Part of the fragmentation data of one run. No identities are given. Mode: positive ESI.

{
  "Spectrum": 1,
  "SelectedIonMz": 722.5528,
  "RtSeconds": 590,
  "mz": [184.0736, 266.2841, 267.2871, 272.2586, 273.2638, 284.2948, 285.2987, 521.5126, 538.5187, 539.5224, 540.5261, 556.5295, 557.5328, 558.5330, 578.5222, 722.5537],
  "intensity": [43, 8, 6, 7, 4, 12, 8, 6, 21, 67, 15, 5, 19, 5, 4, 100]
}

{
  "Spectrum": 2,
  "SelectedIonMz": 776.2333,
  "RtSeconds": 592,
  "mz": [149.0447, 167.0558, 184.0731, 223.0644, 224.0658, 225.0462, 266.9986, 281.0518, 285.0098, 297.0817, 299.0625, 300.0622, 341.0190, 355.0700, 356.0710, 357.0683, 359.0288, 360.0294, 371.1009, 372.1029, 429.0892, 430.0877],
  "intensity": [9, 7, 36, 28, 7, 9, 8, 21, 24, 9, 42, 11, 15, 100, 35, 23, 30, 11, 28, 11, 24, 10]
}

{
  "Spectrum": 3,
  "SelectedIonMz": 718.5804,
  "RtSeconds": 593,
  "mz": [184.0736, 185.0778, 282.2808, 293.2838, 339.2897, 340.2936, 378.2774, 538.5196, 577.5200, 578.5247],
  "intensity": [100, 5, 9, 4, 61, 14, 9, 12, 14, 7]
}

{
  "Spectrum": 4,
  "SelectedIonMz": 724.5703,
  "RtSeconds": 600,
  "mz": [184.0743, 185.0759, 337.2741, 721.5881, 724.5702],
  "intensity": [5, 1, 1, 1, 100]
}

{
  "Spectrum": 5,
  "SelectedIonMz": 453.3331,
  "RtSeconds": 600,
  "mz": [121.0589, 123.0407, 187.0381, 188.0411, 193.0834, 209.0805, 267.1198, 295.1490, 450.2733, 451.2364, 453.3342],
  "intensity": [4, 4, 100, 14, 5, 6, 5, 6, 4, 5, 25]
}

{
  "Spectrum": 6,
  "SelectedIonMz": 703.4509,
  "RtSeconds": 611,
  "mz": [184.0731, 223.0644, 339.2900, 340.2917, 355.0701, 359.0285, 559.4723, 560.4981, 561.5131, 563.5402, 564.5455, 603.5326, 667.2353, 670.4783, 700.4163, 700.5192, 700.5846, 700.6439, 701.4229, 701.5419, 701.5865, 703.4531],
  "intensity": [36, 6, 14, 4, 13, 5, 7, 6, 4, 25, 10, 8, 8, 5, 40, 11, 7, 5, 16, 12, 13, 100]
}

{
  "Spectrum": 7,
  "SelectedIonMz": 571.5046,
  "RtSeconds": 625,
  "mz": [109.1016, 123.0422, 226.2169, 254.2877, 264.2693, 266.2884, 267.2863, 280.2972, 284.2943, 285.2396, 285.2991, 311.2925, 534.5235, 550.5197, 551.5098, 552.5345, 553.5377, 568.4676, 569.3231, 569.4288, 569.4895, 571.5056],
  "intensity": [2, 2, 3, 1, 2, 5, 1, 1, 8, 1, 1, 3, 3, 3, 1, 11, 4, 3, 2, 2, 4, 100]
}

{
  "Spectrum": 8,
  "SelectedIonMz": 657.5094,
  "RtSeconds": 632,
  "mz": [120.9665, 195.1004, 211.2084, 237.1109, 317.2079, 319.2241, 339.2867, 375.2483, 521.4558, 522.4632, 599.5327, 654.5458, 655.3515, 655.4166, 655.5114, 655.5579, 657.5079],
  "intensity": [3, 3, 4, 5, 4, 12, 5, 8, 29, 3, 4, 3, 3, 5, 29, 37, 100]
}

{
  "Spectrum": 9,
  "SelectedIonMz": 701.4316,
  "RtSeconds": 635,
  "mz": [184.0717, 223.0640, 253.1435, 285.0170, 339.2891, 340.2934, 355.0718, 356.0784, 563.5434, 600.5000, 601.5198, 603.5319, 645.3686, 646.3684, 647.3741, 698.4858, 698.6071, 699.5026, 699.5881, 701.4307],
  "intensity": [6, 8, 5, 4, 6, 5, 11, 4, 9, 8, 6, 8, 100, 39, 11, 10, 10, 6, 34, 8]
}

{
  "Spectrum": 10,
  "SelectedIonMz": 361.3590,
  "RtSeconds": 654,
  "mz": [91.0544, 123.0925, 167.9903, 359.2384, 361.3561],
  "intensity": [5, 28, 6, 14, 100]
}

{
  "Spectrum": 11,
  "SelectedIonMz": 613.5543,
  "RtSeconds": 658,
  "mz": [197.0792, 253.1040, 255.2350, 281.2552, 283.2596, 311.1625, 610.5127, 610.5848, 611.3258, 611.3682, 611.5355, 613.5542],
  "intensity": [2, 2, 2, 2, 6, 2, 5, 2, 3, 2, 4, 100]
}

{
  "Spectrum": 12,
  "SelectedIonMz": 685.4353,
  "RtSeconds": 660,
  "mz": [685.4354],
  "intensity": [100]
}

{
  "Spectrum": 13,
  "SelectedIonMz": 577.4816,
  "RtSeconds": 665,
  "mz": [123.0420, 123.1191, 211.0974, 237.1111, 262.2516, 264.2714, 278.2823, 279.2791, 280.2610, 296.2916, 324.2926, 533.4925, 560.5479, 574.5056, 575.4225, 575.5132, 575.5837, 577.4775],
  "intensity": [4, 2, 3, 3, 18, 4, 4, 2, 3, 4, 4, 5, 3, 5, 6, 6, 3, 100]
}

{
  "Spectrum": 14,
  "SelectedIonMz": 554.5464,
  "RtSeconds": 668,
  "mz": [163.0784, 181.0850, 223.0666, 264.2680, 282.2769, 284.2939, 287.2859, 296.2903, 300.2916, 301.2914, 310.3077, 311.1494, 314.3021, 355.0717, 536.5377, 540.4732, 551.6319, 552.3596, 552.5463, 552.5930, 552.6379, 554.5452],
  "intensity": [5, 5, 5, 8, 12, 13, 4, 5, 12, 5, 9, 4, 5, 6, 4, 7, 100, 6, 4, 5, 36, 13]
}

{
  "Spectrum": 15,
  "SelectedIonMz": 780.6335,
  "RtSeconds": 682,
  "mz": [146.9780, 181.0852, 184.0723, 193.0813, 286.0096, 355.0676, 356.0663, 371.0974, 615.4871, 777.4747, 778.5251, 780.6314],
  "intensity": [2, 1, 4, 1, 1, 2, 2, 1, 2, 1, 1, 100]
}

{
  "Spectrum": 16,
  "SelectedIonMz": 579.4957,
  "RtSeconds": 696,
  "mz": [123.0387, 264.2632, 275.1660, 282.2794, 561.4746, 576.4083, 576.5567, 579.4965],
  "intensity": [6, 3, 3, 5, 5, 3, 3, 100]
}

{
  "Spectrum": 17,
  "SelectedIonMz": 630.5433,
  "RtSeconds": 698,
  "mz": [123.0426, 165.0951, 223.0632, 225.0439, 266.2836, 268.3048, 346.2724, 347.2792, 355.0697, 371.1002, 615.5233, 616.6282, 627.5704, 628.0988, 628.4306, 628.5772, 630.5417],
  "intensity": [2, 2, 5, 3, 11, 3, 9, 3, 4, 2, 2, 4, 4, 4, 3, 4, 100]
}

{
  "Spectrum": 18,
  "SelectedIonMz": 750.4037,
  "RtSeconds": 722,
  "mz": [709.3792, 710.3825, 711.3796, 712.3810],
  "intensity": [100, 55, 56, 19]
}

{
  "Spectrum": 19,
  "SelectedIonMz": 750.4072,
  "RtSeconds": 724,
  "mz": [709.3806, 710.3840, 711.3803, 712.3825],
  "intensity": [100, 51, 53, 21]
}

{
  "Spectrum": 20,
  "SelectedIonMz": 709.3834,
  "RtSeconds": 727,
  "mz": [95.0859, 120.9655, 123.1204, 164.0082, 184.0718, 265.2534, 413.2078, 547.4711, 548.4730, 565.5178, 566.5278, 569.4508, 570.4748, 667.4241, 668.4390, 693.3559, 705.6129, 706.4381, 706.6169, 707.1735, 707.4440, 709.3802],
  "intensity": [7, 10, 4, 20, 14, 3, 5, 12, 6, 23, 10, 18, 3, 9, 5, 4, 4, 16, 6, 5, 11, 100]
}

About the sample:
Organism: Homo sapiens
Mass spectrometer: maXis
Study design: Saliva from ten healthy volunteers was collected at nine time points over a day, with some time points taken before and after tooth brushing. The study profiles saliva metabolite variation over time and with brushing.
Material: saliva
Extract: methanol
Time: time point 3
Project: SEED - Saliva Metabolomics
